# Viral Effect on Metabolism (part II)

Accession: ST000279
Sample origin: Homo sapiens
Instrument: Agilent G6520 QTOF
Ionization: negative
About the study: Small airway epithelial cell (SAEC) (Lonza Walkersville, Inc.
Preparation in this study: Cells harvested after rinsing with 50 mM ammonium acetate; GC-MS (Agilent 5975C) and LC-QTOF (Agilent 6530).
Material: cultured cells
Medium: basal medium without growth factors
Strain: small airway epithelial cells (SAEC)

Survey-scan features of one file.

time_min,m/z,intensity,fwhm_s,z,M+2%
0.14,555.201,2.4e3,8,-,-
0.16,185.028,5.5e3,6,-,-
0.16,251.131,4.4e3,5,-,-
0.16,213.060,4.3e3,5,-,-
0.16,367.357,3.9e3,8,1,-
0.16,269.140,3.9e3,6,-,-
0.16,323.107,3.6e3,8,-,-
0.16,255.102,2.9e3,5,-,-
0.16,613.319,2.1e3,5,-,-
0.16,381.237,2.0e3,9,-,-
0.16,352.219,1.8e3,6,-,-
0.17,281.136,5.5e3,8,-,-
0.17,291.159,5.4e3,6,-,-
0.17,262.067,5.1e3,4,-,-
0.17,313.235,4.9e3,7,-,-
0.17,315.250,4.9e3,12,-,-
0.17,333.164,4.9e3,5,-,-
0.17,350.128,4.6e3,6,-,-
0.17,257.225,4.4e3,7,-,-
0.17,213.185,4.3e3,9,-,-
0.17,239.201,3.9e3,6,-,-
0.17,185.153,3.5e3,24,-,-
0.17,537.193,3.2e3,6,-,-
0.17,275.166,3.1e3,4,-,-
0.17,243.195,2.9e3,7,-,-
0.17,381.372,2.7e3,8,-,-
0.17,379.249,2.6e3,6,-,-
0.17,609.350,2.5e3,6,1,-
0.17,599.308,2.4e3,5,-,-
0.17,139.007,2.0e3,7,-,-
0.17,363.210,1.9e3,11,-,-
0.17,583.299,1.8e3,6,-,-
0.19,289.081,3.6e3,7,-,-
0.19,351.218,3.4e3,8,-,-
0.19,277.142,2.5e3,8,-,-
0.19,371.116,2.4e3,10,-,-
0.19,294.986,2.2e3,42,-,-
0.19,309.276,1.9e3,7,-,-
0.31,334.147,2.5e3,35,-,-
0.32,351.096,4.1e3,25,-,-
0.36,262.076,2.5e3,8,-,-
0.36,222.036,2.1e3,10,-,-
0.37,263.044,3.3e3,13,-,-
0.37,475.297,1.8e3,68,-,-
0.39,271.027,3.0e3,23,-,-
0.41,289.114,1.8e3,8,-,-
0.42,339.033,2.1e3,40,-,-
0.44,275.105,4.3e3,29,-,-
0.44,263.101,2.1e3,15,-,-
0.46,581.366,3.1e3,21,-,-
0.47,156.953,1.9e3,43,-,-
0.51,196.998,3.0e3,22,-,-
0.52,265.031,1.8e3,11,-,-
0.54,232.925,2.0e3,59,-,-
0.56,120.036,5.4e3,93,-,-
0.62,575.273,2.9e3,34,-,-
0.64,291.102,2.9e3,21,-,-
0.64,263.063,2.9e3,8,-,-
0.64,463.180,2.5e3,17,-,-
0.64,195.049,2.2e3,11,-,-
0.64,185.028,2.1e3,10,-,-
0.64,185.118,2.0e3,17,-,-
0.64,241.086,2.0e3,8,-,-
0.66,347.169,5.4e3,9,1,-
0.66,271.228,4.8e3,11,-,-
0.66,307.168,3.6e3,10,-,-
0.66,239.075,3.4e3,9,-,-
0.66,279.143,3.1e3,11,-,-
0.66,237.116,2.8e3,11,-,-
0.66,309.174,2.8e3,15,-,-
0.66,227.075,2.8e3,6,-,-
0.66,337.229,2.7e3,34,-,-
0.66,349.135,2.6e3,12,-,-
0.66,333.165,2.3e3,12,-,-
0.66,553.282,2.2e3,6,-,-
0.66,157.080,2.2e3,7,-,-
0.66,351.219,2.2e3,28,-,-
0.66,213.061,1.9e3,12,-,-
0.67,285.202,4.1e3,6,-,-
0.67,323.208,3.6e3,8,-,-
0.67,281.139,2.6e3,10,-,-
0.67,237.114,2.5e3,11,-,-
0.67,213.186,2.3e3,18,-,-
0.67,261.124,2.2e3,16,-,-
0.67,289.117,1.8e3,22,-,-
0.69,185.147,2.3e3,7,-,-
0.77,197.001,2.4e3,12,-,-
0.77,263.101,2.2e3,7,-,-
0.77,318.148,2.0e3,8,-,-
0.81,195.045,1.9e3,16,-,-
0.81,323.209,1.8e3,12,-,-
0.84,291.101,2.8e3,11,-,-
0.86,339.029,1.8e3,8,-,-
0.86,145.034,1.7e3,21,-,-
0.89,263.105,2.2e3,7,-,-
0.89,233.157,2.0e3,8,-,-
0.89,287.047,1.8e3,20,-,-
0.91,248.061,3.1e3,99,-,-
0.91,397.137,2.6e3,53,-,-
0.91,213.185,1.9e3,18,-,-
0.92,271.027,3.4e3,74,-,-
0.92,391.237,1.8e3,33,-,-
0.94,174.958,2.5e3,72,-,-
0.96,285.258,2.2e3,7,-,-
0.97,313.237,1.8e3,12,-,-
0.99,263.045,3.3e3,41,-,-
0.99,287.103,3.1e3,8,-,-
0.99,291.103,3.0e3,10,-,-
0.99,197.000,2.5e3,11,-,-
0.99,430.977,1.8e3,10,-,-
0.99,377.185,1.8e3,9,-,-
1.04,188.941,2.1e3,66,-,-
1.06,339.031,1.8e3,32,-,-
1.06,289.117,1.8e3,10,-,-
1.06,297.031,1.7e3,46,-,-
1.07,307.163,2.3e3,21,-,-
1.07,279.140,2.0e3,5,-,-
1.11,234.050,3.2e3,91,-,-
1.11,372.112,1.7e3,60,-,-
1.12,397.142,2.2e3,4,-,-
1.12,165.026,2.0e3,11,-,-
1.14,263.101,2.2e3,14,-,-
1.17,427.118,1.9e3,59,-,-
1.17,185.118,1.7e3,38,-,-
1.19,313.236,2.0e3,17,-,-
1.22,285.199,3.1e3,9,-,-
1.22,323.206,2.2e3,20,-,-
1.22,473.279,1.8e3,9,-,-
1.24,196.998,3.0e3,39,-,-
1.26,279.140,2.4e3,8,-,-
1.26,261.127,2.0e3,40,-,-
1.27,223.027,2.6e3,18,-,-
1.27,285.257,2.1e3,9,-,-
1.27,307.024,1.9e3,36,-,-
1.27,265.031,1.9e3,29,-,-
1.29,305.140,2.3e3,14,-,-
1.31,165.025,2.2e3,25,-,-
1.34,289.119,2.2e3,11,-,-
1.36,344.987,3.5e3,44,-,-
1.36,473.285,1.7e3,27,-,-
1.36,294.986,1.7e3,24,-,-
1.37,397.137,2.6e3,31,-,-
1.39,244.988,2.0e3,25,-,-
1.42,312.991,1.9e3,37,-,-
1.44,291.098,2.8e3,9,-,-
1.44,285.262,2.5e3,8,-,-
1.44,223.032,2.4e3,12,-,-
1.44,263.103,2.4e3,8,-,-
1.44,307.161,2.4e3,16,-,-
1.44,323.205,1.9e3,18,-,-
1.44,232.925,1.8e3,18,-,-
1.46,305.145,2.1e3,6,-,-
1.46,313.167,1.7e3,21,-,-
1.49,307.165,2.3e3,21,-,-
1.51,430.975,2.2e3,36,-,-
1.51,213.186,1.9e3,25,-,-
1.54,188.943,1.8e3,9,-,-
1.54,287.046,1.8e3,13,-,-
1.56,269.244,4.4e3,52,-,-
1.57,347.170,2.8e3,18,-,-
1.57,323.211,1.9e3,16,-,-
1.57,249.151,1.8e3,15,-,-
1.61,269.045,3.6e3,100,-,-
1.61,291.102,3.1e3,18,-,-
1.61,223.028,3.0e3,15,-,-
1.61,239.072,2.3e3,9,-,-
1.62,305.141,2.2e3,16,-,-
1.62,165.032,2.0e3,9,-,-
1.62,254.075,1.8e3,26,-,-
1.62,296.181,1.8e3,32,-,-
1.64,236.049,4.1e3,53,-,-
1.64,325.031,1.8e3,7,-,-
1.64,237.115,1.8e3,21,-,-
1.66,268.150,3.5e3,51,-,-
1.66,285.197,3.2e3,20,-,-
1.66,536.504,2.4e3,8,-,-
1.66,336.327,2.1e3,7,-,-
1.66,242.179,1.9e3,8,-,-
1.67,219.177,3.7e3,5,-,-
1.67,307.164,2.3e3,11,-,-
1.69,287.102,3.0e3,46,-,-
1.69,309.173,1.9e3,17,-,-
1.69,291.154,1.8e3,6,-,-
1.71,847.589,3.8e3,6,-,-
1.71,845.597,3.6e3,8,-,-
1.71,235.180,2.9e3,39,-,-
1.71,285.258,2.4e3,20,-,-
1.71,157.086,2.4e3,62,-,-
1.71,805.596,2.1e3,5,-,-
1.74,633.396,5.2e3,7,-,-
1.74,590.357,4.9e3,8,-,-
1.74,647.374,4.6e3,6,-,-
1.74,762.530,4.6e3,4,-,-
1.74,263.100,4.1e3,9,-,-
1.74,799.485,3.5e3,7,-,-
1.74,539.311,3.4e3,7,-,-
1.74,419.253,3.2e3,10,-,-
1.74,493.302,3.0e3,6,-,-
1.74,725.452,2.9e3,8,-,-
1.74,798.493,2.9e3,7,-,-
